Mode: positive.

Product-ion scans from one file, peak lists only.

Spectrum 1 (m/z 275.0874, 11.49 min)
S [>50%]: 249.0609

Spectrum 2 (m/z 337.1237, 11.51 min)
S [>50%]: 255.1122
M [15-50%]: 283.1069; 301.1174
W [<15%]: 241.0966

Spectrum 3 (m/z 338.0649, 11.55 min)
S [>50%]: 256.0968; 302.1021
M [15-50%]: 256.1162; 284.0915
W [<15%]: 102.0913; 165.1638; 284.1106; 302.1959

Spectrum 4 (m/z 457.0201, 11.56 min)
S [>50%]: 371.1964
W [<15%]: 144.0810; 371.2367

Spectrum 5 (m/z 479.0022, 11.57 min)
S [>50%]: 126.0218
W [<15%]: 251.0361

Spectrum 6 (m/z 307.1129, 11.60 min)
S [>50%]: 96.9218
W [<15%]: 228.9730; 250.9548

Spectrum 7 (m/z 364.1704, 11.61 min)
S [>50%]: 154.0206
W [<15%]: 123.0067

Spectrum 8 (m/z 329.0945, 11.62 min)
S [>50%]: 214.0060

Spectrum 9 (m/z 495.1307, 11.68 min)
S [>50%]: 385.0029

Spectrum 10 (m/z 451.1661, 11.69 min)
S [>50%]: 207.0143
W [<15%]: 191.0404; 228.9959

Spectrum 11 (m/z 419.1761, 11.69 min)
S [>50%]: 354.0299
M [15-50%]: 103.0754
W [<15%]: 310.0399; 328.0509; 372.0406

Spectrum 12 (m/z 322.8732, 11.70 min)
S [>50%]: 162.0189
W [<15%]: 294.0612
